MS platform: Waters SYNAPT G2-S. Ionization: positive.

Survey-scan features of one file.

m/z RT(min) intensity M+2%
146.981 13.21 9.5e2 -
315.178 13.21 8.8e2 -
178.123 13.21 8.3e2 -
252.876 13.21 7.2e2 -
175.955 13.21 6.1e2 -
369.887 13.21 4.0e2 -
368.424 13.21 3.4e2 -
273.131 13.21 3.4e2 -
299.146 13.21 2.7e2 -
707.124 13.21 2.5e2 -
106.951 13.27 1.8e3 -
294.939 13.27 1.6e3 -
447.902 13.27 1.6e3 -
174.938 13.27 1.2e3 -
110.071 13.27 1.2e3 -
828.809 13.27 1.1e3 -
379.917 13.27 1.0e3 -
123.941 13.27 9.1e2 -
234.894 13.27 8.8e2 -
331.209 13.27 8.5e2 -
259.916 13.27 7.7e2 -
163.098 13.27 7.5e2 -
342.869 13.27 6.4e2 -
108.081 13.27 4.5e2 -
505.863 13.27 4.2e2 -
175.099 13.27 4.1e2 -
284.909 13.27 3.8e2 -
151.098 13.27 3.5e2 -
219.111 13.27 3.2e2 -
841.760 13.27 2.8e2 -
148.087 13.35 2.0e3 -
125.071 13.35 1.4e3 -
166.097 13.35 1.3e3 -
231.123 13.35 1.2e3 -
133.063 13.41 9.3e2 -
109.970 13.49 9.1e2 -
118.065 13.49 3.3e2 -
104.009 13.49 2.1e2 -
108.961 13.54 1.3e3 -
122.964 13.54 1.2e3 -
102.013 13.54 7.4e2 -
127.979 13.54 3.6e2 -
230.889 13.62 9.5e2 -
111.969 13.62 8.4e2 -
282.224 13.62 2.4e2 -
154.991 13.62 2.2e2 -
100.932 13.68 4.0e2 -
127.972 13.68 3.9e2 -
219.897 13.68 3.9e2 -
116.975 13.74 1.2e3 -
131.950 13.74 1.1e3 -
124.956 13.74 9.3e2 -
201.887 13.74 9.0e2 -
279.864 13.74 8.4e2 -
197.913 13.74 5.4e2 -
138.960 13.74 5.2e2 -
130.978 13.74 4.3e2 -
222.958 13.74 4.1e2 -
258.887 13.74 4.1e2 -
321.886 13.74 3.1e2 -
173.931 13.74 2.5e2 -
162.939 13.74 1.6e2 -
208.944 13.81 2.0e3 -
191.940 13.81 1.9e3 -
142.967 13.81 1.6e3 -
172.977 13.81 1.2e3 -
196.912 13.81 8.3e2 -
247.893 13.81 7.0e2 -
276.885 13.81 6.7e2 -
160.964 13.81 5.9e2 -
131.962 13.81 5.0e2 -
113.940 13.81 3.7e2 -
103.008 13.81 2.7e2 -
172.862 13.81 2.6e2 -
101.940 13.87 6.4e2 -
307.861 13.87 5.1e2 -
303.884 13.87 3.4e2 -
250.954 13.87 3.3e2 -
124.977 13.87 1.7e2 -
389.813 13.87 1.6e2 -
143.959 13.87 1.6e2 -
235.874 13.87 1.4e2 -
130.967 13.95 1.9e3 -
275.889 13.95 6.5e2 -
197.902 13.95 3.3e2 -
216.935 13.95 2.5e2 -
210.939 14.01 3.8e2 -
367.827 14.01 3.0e2 -
193.947 14.01 2.3e2 -
295.838 14.01 2.2e2 -
194.945 14.01 1.7e2 -
167.917 14.08 1.7e3 -
262.857 14.08 9.7e2 -
135.992 14.08 6.4e2 -
145.930 14.08 5.9e2 -
133.912 14.08 4.0e2 -
290.861 14.08 3.9e2 -
234.862 14.08 3.8e2 -
348.887 14.08 3.1e2 -
311.836 14.08 2.4e2 -
210.932 14.08 2.3e2 -
206.948 14.08 1.9e2 -
199.944 14.08 1.2e2 -
363.864 14.08 1.2e2 -
252.902 14.08 1.2e2 -
250.900 14.14 1.3e3 -
192.949 14.14 1.3e3 -
181.933 14.14 1.2e3 -
269.911 14.14 9.2e2 -
247.890 14.14 8.8e2 -
309.937 14.14 8.2e2 -
197.910 14.14 7.3e2 -
230.891 14.14 5.0e2 -
273.888 14.14 3.6e2 -
258.885 14.14 2.6e2 -
115.939 14.14 1.9e2 -
396.790 14.14 1.9e2 -
194.954 14.14 1.8e2 -
267.952 14.14 1.7e2 -
113.953 14.14 9.9e1 -
117.935 14.20 2.0e3 -
223.907 14.20 1.4e3 -
191.932 14.20 4.6e2 -
149.907 14.20 4.5e2 -
188.938 14.20 4.2e2 -
246.862 14.20 4.0e2 -
285.881 14.20 3.4e2 -
169.933 14.20 2.3e2 -
263.903 14.20 1.9e2 -
339.831 14.20 1.8e2 -
153.919 14.20 1.8e2 -
140.990 14.20 1.3e2 -
446.864 14.20 1.2e2 -
184.885 14.27 5.6e2 -
177.902 14.27 4.6e2 -
251.903 14.27 4.1e2 -
325.056 14.27 2.5e2 -
280.096 14.27 2.3e2 -
385.838 14.27 2.3e2 -
141.071 14.27 2.1e2 -
156.994 14.27 2.0e2 -
185.927 14.27 1.9e2 -
173.928 14.27 1.6e2 -
367.823 14.27 1.1e2 -
286.921 14.33 7.8e2 -
269.914 14.33 5.5e2 -
227.884 14.33 5.3e2 -
197.907 14.33 5.3e2 -
166.959 14.33 2.7e2 -
325.866 14.33 2.7e2 -
192.922 14.33 2.2e2 -
149.927 14.33 2.1e2 -
411.758 14.33 1.6e2 -
284.904 14.33 1.5e2 -
309.865 14.33 1.5e2 -
221.911 14.33 1.4e2 -
266.916 14.41 2.8e2 -
246.893 14.41 2.1e2 -
156.962 14.41 1.9e2 -
274.890 14.46 1.4e2 -
224.031 14.46 1.1e2 -
196.915 14.54 2.8e2 -
114.958 14.54 2.1e2 -
269.905 14.54 2.0e2 -
119.090 14.54 2.0e2 -
275.878 14.54 1.9e2 -
174.937 14.60 1.3e2 -
170.979 14.60 1.1e2 -
309.083 14.86 3.0e2 -
